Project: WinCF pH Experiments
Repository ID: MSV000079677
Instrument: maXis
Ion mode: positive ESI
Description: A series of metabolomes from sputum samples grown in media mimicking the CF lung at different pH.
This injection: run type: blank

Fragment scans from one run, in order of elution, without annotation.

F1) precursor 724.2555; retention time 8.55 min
146.982:9 177.039:7 177.113:10 184.073:100 185.079:8 186.078:7 289.093:7 305.279:7 337.271:27 339.297:8 542.500:7 580.525:10 585.528:8 607.574:7 683.231:40 684.234:12 685.231:29 721.598:6

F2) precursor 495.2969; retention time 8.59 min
107.088:10 113.059:11 117.069:12 131.088:9 143.108:10 163.111:10 164.146:11 173.081:9 184.073:10 218.255:8 229.217:9 279.030:9 292.180:12 307.297:8 361.130:9 428.403:8 493.300:8 495.297:100

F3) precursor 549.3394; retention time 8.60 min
161.059:13 162.067:12 177.097:12 185.078:22 202.131:13 207.074:15 225.073:53 233.131:12 265.138:13 266.143:18 270.320:14 312.153:13 377.190:15 379.215:18 437.210:17 489.314:24 490.315:15 549.339:100

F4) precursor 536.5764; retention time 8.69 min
123.078:10 158.964:11 181.106:11 202.949:11 204.132:9 205.087:8 206.113:9 208.130:8 234.124:10 254.267:9 262.095:10 318.297:8 361.191:10 361.319:9 370.880:9 473.314:10 495.298:31 536.574:100

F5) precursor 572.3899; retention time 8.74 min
145.132:13 161.135:13 182.097:13 202.119:14 211.132:12 221.138:13 223.057:12 239.063:12 248.126:15 260.088:14 266.135:35 286.307:13 288.124:15 401.237:14 460.261:18 460.269:25 512.368:21 572.391:100

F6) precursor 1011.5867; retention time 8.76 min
184.085:9 279.162:8 391.282:100 392.283:40 393.289:9 394.256:10 395.316:7 452.962:7 477.329:8 621.302:12 622.318:9 624.306:8 643.287:47 644.295:33 645.298:23 661.298:8 760.692:7 788.507:7

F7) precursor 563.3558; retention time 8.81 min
127.082:16 179.068:25 179.103:17 197.079:77 199.099:16 231.189:15 239.090:24 240.105:16 247.173:17 248.131:20 266.143:23 391.207:22 448.272:21 451.225:36 503.330:32 504.360:17 560.393:36 563.353:100

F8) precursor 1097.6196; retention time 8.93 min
47.001:6 184.077:5 283.189:5 284.201:6 417.254:5 467.047:5 474.352:11 477.136:6 477.318:100 478.321:42 479.326:19 518.371:5 556.446:7 563.379:5 573.720:6 643.283:9 646.434:5 757.539:5

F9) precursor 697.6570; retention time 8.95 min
147.083:7 186.073:7 248.170:7 285.145:8 323.113:6 337.273:27 357.305:10 358.701:8 359.297:7 360.321:100 361.271:8 361.322:15 363.283:15 364.256:11 382.438:9 391.283:8 434.431:7 509.167:7

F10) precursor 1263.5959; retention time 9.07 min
565.586:13 573.432:11 621.315:14 622.317:24 639.350:16 640.508:9 641.534:9 643.291:100 644.288:13 644.401:15 645.306:23 645.377:11 661.346:10 662.281:10 759.552:9 772.499:9 781.576:9 977.935:14

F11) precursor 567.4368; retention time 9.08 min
140.067:5 174.125:7 175.113:5 190.116:4 193.120:6 202.121:23 204.133:5 220.131:18 221.116:5 230.115:16 230.150:5 231.123:5 248.126:100 249.132:30 250.126:7 266.138:61 267.142:21 565.607:5

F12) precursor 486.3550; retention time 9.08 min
98.983:11 162.136:12 227.247:12 244.094:11 256.294:11 262.105:33 332.163:11 346.235:13 374.230:100 375.206:40 375.241:27 376.243:22 377.244:13 392.042:14 440.347:12 484.483:16 484.528:16 486.355:90

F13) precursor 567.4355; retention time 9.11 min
124.116:8 136.899:8 147.128:8 175.111:10 177.092:8 202.121:24 220.132:36 221.118:9 221.137:10 230.111:15 238.104:8 248.126:95 249.134:9 266.137:100 266.168:10 284.292:25 300.289:12 401.249:8

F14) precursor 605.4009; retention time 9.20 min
105.068:8 221.098:8 225.074:23 226.077:27 265.178:10 284.291:8 322.164:17 323.231:8 326.911:8 434.299:12 489.326:8 493.274:16 545.379:20 547.382:8 576.098:9 602.435:8 603.449:9 605.401:100

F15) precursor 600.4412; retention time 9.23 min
107.049:8 113.092:7 132.123:8 161.056:17 163.078:7 179.067:25 189.056:10 197.082:9 207.063:22 208.062:9 209.071:7 225.073:100 225.107:8 226.076:36 264.120:15 265.127:7 281.135:13 284.286:10

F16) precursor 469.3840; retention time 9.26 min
119.082:5 151.148:5 179.105:6 183.153:6 205.192:5 216.113:6 270.286:5 278.249:6 285.297:5 286.321:5 340.348:5 370.367:5 399.359:5 406.437:10 410.467:5 450.433:5 459.704:5 469.383:100

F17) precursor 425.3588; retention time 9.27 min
95.085:11 111.043:11 111.118:7 123.113:12 125.095:12 125.133:9 134.066:14 151.049:9 187.154:8 278.227:11 279.269:10 284.331:11 311.115:14 324.326:9 373.370:10 409.204:10 423.203:11 425.359:100

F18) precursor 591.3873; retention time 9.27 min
135.006:12 167.065:10 185.085:11 191.169:10 203.182:11 213.075:40 216.126:11 269.136:15 398.313:10 398.370:10 441.328:10 479.267:12 481.277:14 482.269:16 531.373:15 533.385:17 535.328:16 591.387:100

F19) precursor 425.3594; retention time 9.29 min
109.101:8 110.109:12 123.116:9 133.101:7 139.146:11 141.092:9 155.151:6 163.109:7 163.144:7 166.052:7 172.165:8 192.180:7 242.272:7 365.355:7 375.369:11 381.304:9 403.882:8 425.361:100

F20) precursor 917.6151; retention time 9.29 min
132.105:20 154.086:23 415.171:100 416.176:53 471.238:92 472.243:29 527.300:95 528.301:33 563.218:33 564.228:29 581.239:41 582.239:45 583.352:41 637.301:84 638.307:40 693.371:61 731.410:36 782.556:25

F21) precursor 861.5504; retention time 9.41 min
184.073:100 197.789:17 201.115:17 283.018:19 415.174:48 416.175:38 471.230:64 510.562:19 519.356:20 520.499:21 527.296:52 529.308:17 581.240:30 605.391:20 637.298:24 675.683:17 806.515:21 807.503:20

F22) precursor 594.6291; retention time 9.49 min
139.104:13 140.075:16 174.129:14 190.118:16 191.123:12 192.136:22 199.220:17 203.125:13 262.105:21 264.120:100 265.122:34 276.126:15 280.109:22 282.324:13 311.290:13 498.289:13 536.571:14 557.535:13

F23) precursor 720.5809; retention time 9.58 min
116.953:4 119.086:4 133.089:4 151.146:4 156.140:4 177.108:4 184.072:100 185.074:11 185.114:4 249.148:4 282.286:5 295.078:4 577.517:20 578.527:9 579.532:11 605.544:5 718.488:6 718.817:4

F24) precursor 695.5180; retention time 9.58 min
141.170:9 182.151:6 184.073:8 185.141:6 292.148:10 302.139:8 303.133:11 320.148:100 321.154:38 322.159:14 346.962:8 348.234:7 376.211:19 394.226:7 395.219:12 510.548:10 640.450:8 693.537:7

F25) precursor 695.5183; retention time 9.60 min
107.088:7 119.085:12 203.147:7 219.135:7 246.149:11 256.129:9 274.147:12 284.123:9 292.155:11 300.019:8 302.138:12 320.147:100 321.149:20 338.157:12 376.221:11 387.253:7 411.474:6 421.432:8

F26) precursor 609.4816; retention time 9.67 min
109.099:10 121.066:10 202.126:9 204.136:57 205.123:10 205.141:25 219.169:9 248.125:19 266.139:9 276.120:100 276.178:14 277.124:19 282.280:9 282.316:26 296.330:13 333.188:9 412.164:10 520.589:10

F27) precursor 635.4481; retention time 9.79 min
162.070:15 227.119:12 230.040:12 239.148:14 244.086:16 256.259:13 258.285:13 282.320:14 295.192:12 329.152:13 363.287:14 392.191:13 467.259:13 499.370:15 521.320:17 623.389:13 633.434:20 635.448:100

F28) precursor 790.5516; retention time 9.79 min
164.008:6 184.073:100 185.076:13 186.078:5 286.317:4 438.502:6 505.711:4 511.559:4 536.578:6 603.532:5 605.546:18 606.550:6 649.517:5 650.497:4 733.508:5 747.497:4 788.547:4 788.618:4

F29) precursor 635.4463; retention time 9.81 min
110.071:13 189.073:12 219.096:11 259.287:12 267.097:13 269.302:18 324.168:11 347.152:12 361.315:12 401.257:13 427.190:15 520.341:15 521.299:19 522.305:14 538.577:11 590.462:13 633.436:68 635.450:100

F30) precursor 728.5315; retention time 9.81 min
120.963:16 184.073:100 184.108:13 233.085:17 239.085:18 273.124:12 279.086:47 280.087:27 286.305:13 297.097:61 298.096:25 336.169:12 337.268:27 339.290:45 353.155:93 409.229:20 508.408:14 668.505:15

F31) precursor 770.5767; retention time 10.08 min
144.118:14 164.009:28 184.073:100 195.003:14 251.093:17 269.100:29 307.080:57 308.085:15 325.090:35 326.095:23 330.271:17 341.311:19 381.220:13 450.277:14 627.534:20 627.585:14 628.543:19 629.550:17

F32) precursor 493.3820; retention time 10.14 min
109.101:17 156.132:25 216.133:17 226.257:17 231.067:16 254.282:35 255.289:17 268.302:21 269.131:50 271.195:17 285.306:16 381.260:88 382.256:40 478.485:19 478.542:19 491.292:35 491.370:19 493.386:100

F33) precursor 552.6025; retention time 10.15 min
133.084:22 135.003:30 140.087:17 226.251:17 254.281:75 268.297:24 270.278:20 282.312:100 283.315:32 286.304:22 298.306:25 465.507:18 465.532:26 492.550:26 496.532:17 550.580:18 550.624:49 552.604:41

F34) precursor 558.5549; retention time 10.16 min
105.073:10 124.086:14 167.032:13 170.058:12 177.099:10 207.126:9 225.064:10 239.122:10 240.236:10 247.203:12 258.272:10 301.152:10 379.279:11 513.459:10 527.427:11 555.300:10 556.978:9 558.552:100

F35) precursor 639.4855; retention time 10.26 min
102.126:14 157.176:14 166.090:16 173.082:16 189.051:14 207.069:28 223.916:17 225.076:100 226.074:38 227.083:21 236.146:16 258.268:14 264.125:20 328.356:16 438.505:19 497.380:17 511.588:14 520.574:18

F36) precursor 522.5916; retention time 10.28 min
197.110:6 226.241:6 240.265:6 254.284:11 265.268:6 268.299:7 270.278:18 282.313:37 284.295:9 286.305:16 392.951:7 464.519:10 465.515:10 487.285:8 505.897:7 506.550:8 520.566:7 522.593:100

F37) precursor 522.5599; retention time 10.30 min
109.078:6 127.074:6 239.204:7 254.281:19 268.272:6 268.294:9 269.296:10 282.314:10 296.336:6 298.308:8 464.511:11 465.038:6 483.530:7 490.468:8 492.466:7 507.654:7 509.250:6 522.563:100

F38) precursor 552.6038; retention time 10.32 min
181.049:38 226.249:16 254.282:53 255.286:25 266.279:14 268.296:13 270.278:14 282.312:100 283.264:12 283.316:10 296.330:11 298.312:12 311.291:17 465.516:14 482.525:11 506.571:13 550.622:26 552.606:13

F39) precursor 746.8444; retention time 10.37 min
177.113:20 184.072:79 208.123:22 270.312:18 320.142:22 341.310:18 429.085:17 438.496:47 439.504:20 512.561:16 604.539:21 605.546:81 669.321:18 733.816:21 744.527:20 744.605:18 744.832:22 746.845:100

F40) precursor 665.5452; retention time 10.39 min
133.065:9 174.126:14 204.139:26 205.143:11 248.129:8 264.274:7 274.167:8 276.122:100 277.123:7 278.130:7 280.297:9 282.276:7 282.314:8 294.132:29 396.353:11 530.418:14 531.416:11 536.558:7

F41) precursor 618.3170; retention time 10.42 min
81.879:14 139.149:11 164.119:11 172.105:13 253.144:13 262.264:11 316.069:14 333.068:50 334.070:12 335.069:24 356.092:11 499.727:11 521.224:100 521.318:11 522.227:23 523.228:38 524.230:16 578.278:14

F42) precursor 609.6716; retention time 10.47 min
102.058:13 124.090:14 162.045:12 166.094:26 176.073:12 240.272:17 268.302:19 282.313:100 282.346:20 283.320:14 284.291:15 453.161:12 482.534:12 511.562:13 520.580:31 521.576:18 525.599:12 531.515:13

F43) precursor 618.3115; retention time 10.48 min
133.087:3 209.129:3 272.008:3 315.056:11 317.055:6 324.884:3 333.032:3 333.066:62 334.066:13 335.064:26 336.066:4 521.222:100 522.226:40 523.221:48 524.223:8 577.287:9 578.281:4 579.284:7

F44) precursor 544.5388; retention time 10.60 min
135.905:14 171.008:14 241.217:14 246.029:15 250.124:14 255.241:15 260.263:15 283.261:100 284.260:20 286.169:14 287.317:16 361.306:15 386.334:14 474.455:14 499.375:16 541.523:21 541.564:14 542.525:29

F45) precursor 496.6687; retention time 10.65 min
124.146:14 131.129:11 140.177:8 146.966:9 157.200:8 183.118:9 202.078:8 227.013:12 239.291:8 243.299:8 303.230:10 322.384:11 358.378:9 478.655:15 479.656:12 493.554:8 494.651:12 496.667:100

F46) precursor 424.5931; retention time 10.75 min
96.960:100 102.127:93 107.096:71 116.147:81 144.191:76 149.187:71 158.204:73 183.018:73 199.062:71 203.173:93 231.173:73 250.084:81 287.314:81 290.297:90 336.210:74 336.331:77 341.719:93 361.853:86

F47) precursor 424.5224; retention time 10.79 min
116.137:1 123.134:1 140.173:1 144.164:1 172.200:4 187.223:1 200.235:11 201.236:3 217.119:1 218.249:1 228.268:5 256.306:5 257.308:1 270.320:2 284.342:2 292.948:1 357.300:2 424.522:100

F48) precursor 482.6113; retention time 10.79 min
144.107:15 179.208:15 210.204:15 212.194:16 212.272:22 217.902:20 244.298:15 254.996:18 256.305:41 258.323:100 283.150:15 284.340:21 286.357:41 299.345:15 368.227:16 370.347:16 424.515:37 480.548:15

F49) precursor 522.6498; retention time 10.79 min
109.122:3 163.022:3 175.196:4 185.010:3 189.086:3 226.289:3 256.305:5 263.297:3 264.315:3 282.201:4 284.343:3 299.039:4 312.375:3 321.295:3 439.296:3 441.775:3 506.616:7 522.649:100

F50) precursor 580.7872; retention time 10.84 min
140.150:24 151.149:25 187.806:23 239.112:24 291.350:22 295.336:26 320.103:23 330.060:23 470.479:23 490.674:23 492.674:100 492.821:25 493.682:50 494.682:30 520.707:24 577.887:24 578.680:37 580.795:56

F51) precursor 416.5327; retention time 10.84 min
101.089:94 134.020:67 149.168:95 167.185:79 187.161:97 247.150:63 312.375:87 313.299:71 321.734:68 326.181:86 329.323:89 331.289:90 341.270:73 357.332:70 369.369:89 372.349:68 373.389:100 411.675:76

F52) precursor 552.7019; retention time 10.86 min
109.120:21 256.310:34 270.325:97 279.214:22 283.310:34 284.341:21 297.330:22 298.359:64 303.051:22 303.168:24 311.346:100 314.392:22 424.519:28 519.910:25 520.673:33 521.665:25 550.723:54 552.709:54

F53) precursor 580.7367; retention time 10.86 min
113.112:36 149.009:38 166.116:46 169.930:34 191.219:37 199.128:35 253.123:38 257.306:33 263.858:39 266.299:35 286.352:47 312.217:35 510.650:100 537.517:41 578.624:34 578.680:34 578.711:51 580.732:81

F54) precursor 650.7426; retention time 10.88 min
196.895:4 239.190:4 244.185:4 252.308:11 264.308:100 265.312:44 282.320:25 283.215:9 283.327:4 284.223:4 284.334:12 292.344:6 310.387:5 368.445:5 614.711:5 615.715:4 632.728:6 633.732:8

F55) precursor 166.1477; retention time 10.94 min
57.054:12 107.096:15 108.103:8 109.106:5 121.112:8 123.131:10 124.126:100 125.127:8 131.098:4 133.086:9 148.140:9 149.148:7

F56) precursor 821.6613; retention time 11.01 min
135.045:13 155.133:16 155.166:28 156.121:22 156.164:24 156.186:27 157.129:27 157.146:14 158.144:42 158.178:22 159.141:34 160.131:16 161.121:32 162.151:34 163.148:42 685.644:100 686.650:44 687.664:29

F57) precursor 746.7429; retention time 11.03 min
87.119:14 184.128:24 185.135:14 551.485:29 552.500:14 603.723:20 606.733:13 607.572:24 663.652:23 664.653:14 664.725:13 665.670:15 684.033:13 685.641:100 686.645:64 686.917:13 687.660:17 689.665:13

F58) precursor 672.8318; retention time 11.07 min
133.128:12 135.057:11 151.142:8 159.021:13 171.186:13 211.217:10 265.172:10 279.315:8 344.302:16 405.242:10 407.065:10 418.419:13 431.484:8 531.253:10 618.577:10 625.434:8 632.204:9 672.834:100

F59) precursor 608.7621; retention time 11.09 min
114.152:40 123.128:38 133.107:47 176.092:40 219.050:44 233.200:59 235.046:43 239.183:57 254.319:74 269.055:49 272.331:42 284.335:40 355.126:44 520.665:93 521.669:53 565.502:40 606.714:67 608.767:100

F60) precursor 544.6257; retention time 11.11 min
48.899:10 119.105:10 156.159:9 204.160:10 275.171:10 278.223:11 283.306:100 284.314:16 294.350:13 360.363:10 444.500:10 470.559:10 488.524:10 511.612:10 534.350:11 542.552:9 542.648:10 544.622:24

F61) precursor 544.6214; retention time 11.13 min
110.087:12 116.043:17 158.152:12 167.123:11 185.012:14 188.909:12 189.194:14 247.156:11 255.266:14 283.302:100 284.306:22 353.215:13 359.109:11 369.180:13 443.488:12 542.491:13 542.648:21 544.624:45

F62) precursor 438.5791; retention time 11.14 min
124.120:78 171.167:58 173.121:61 177.061:54 181.167:59 189.177:77 198.064:58 213.063:63 214.266:71 242.307:67 255.123:58 263.107:100 304.796:70 321.317:59 362.124:72 379.364:67 381.360:66 391.734:76

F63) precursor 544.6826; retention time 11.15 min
139.117:13 145.024:11 149.018:11 149.134:10 175.080:13 216.981:12 255.295:10 283.335:100 284.340:11 286.982:9 287.224:9 297.267:10 303.368:10 321.306:9 369.038:10 541.586:11 542.669:13 542.708:11

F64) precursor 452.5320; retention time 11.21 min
110.112:2 168.117:1 200.246:2 201.023:1 228.278:3 242.297:1 250.083:2 256.309:1 265.250:2 285.296:1 295.222:1 317.152:2 395.181:2 405.434:1 410.964:1 416.296:1 450.479:1 452.532:100

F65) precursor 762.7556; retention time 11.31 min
127.067:9 150.854:12 164.044:11 174.044:9 184.111:100 269.170:9 286.341:9 291.249:10 293.241:9 313.128:9 452.883:10 474.552:10 478.483:11 481.675:9 488.546:9 510.665:10 761.023:10 762.750:35

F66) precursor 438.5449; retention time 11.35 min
102.111:39 109.123:27 111.138:27 116.131:41 186.218:61 200.239:71 214.253:70 242.292:68 243.307:25 244.068:25 256.308:35 284.342:100 360.158:25 378.869:27 395.212:25 399.440:33 404.302:28 431.783:26

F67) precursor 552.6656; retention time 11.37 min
226.275:20 254.310:100 255.316:16 268.327:17 270.306:30 282.345:94 283.289:17 283.349:13 298.338:20 311.325:30 464.564:17 482.580:12 492.599:16 506.619:12 521.646:11 550.647:29 550.685:47 552.662:22

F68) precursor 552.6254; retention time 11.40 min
226.259:18 254.293:49 255.296:18 270.287:27 271.295:9 282.324:100 283.329:31 286.313:9 297.287:9 298.319:8 311.303:23 464.534:30 492.562:10 493.573:12 520.597:9 521.600:10 550.637:29 552.625:20

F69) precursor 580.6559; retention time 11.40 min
186.926:9 216.943:13 240.278:10 241.742:11 254.291:100 255.291:11 282.324:78 283.328:21 284.329:10 347.245:8 352.406:12 464.532:9 492.498:11 492.563:26 493.566:14 510.573:22 510.656:9 580.662:17

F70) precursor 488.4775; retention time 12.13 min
109.098:51 130.097:67 136.107:50 137.132:49 142.094:49 149.126:49 175.050:56 216.970:54 226.866:52 280.300:70 294.318:100 296.290:58 310.311:48 311.113:49 351.252:61 364.345:52 429.260:51 470.476:50

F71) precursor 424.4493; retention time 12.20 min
145.019:15 153.097:13 162.997:14 170.190:14 172.168:90 173.167:12 198.219:22 200.199:22 210.998:11 229.234:14 254.277:12 256.261:30 264.042:12 286.305:13 320.001:14 395.318:13 408.450:19 424.449:100

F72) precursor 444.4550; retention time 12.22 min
123.117:7 125.073:10 148.090:9 193.009:12 250.307:7 259.117:9 271.091:6 271.166:6 273.101:6 341.199:6 346.977:8 380.411:6 382.263:7 385.219:13 409.782:6 411.845:7 438.325:8 444.453:100

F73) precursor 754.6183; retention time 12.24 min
146.980:12 153.054:9 181.047:22 184.077:7 191.980:8 207.066:14 208.775:7 209.079:10 231.092:9 235.016:7 235.058:14 243.086:7 253.070:100 254.069:26 271.079:45 495.324:7 680.267:7 752.789:13

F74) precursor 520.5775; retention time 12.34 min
125.132:17 202.119:12 234.023:18 254.282:38 270.310:14 271.320:24 272.296:22 282.314:33 291.263:11 322.959:10 335.253:11 379.395:10 424.449:10 447.326:12 473.278:11 482.519:12 518.562:92 520.574:100
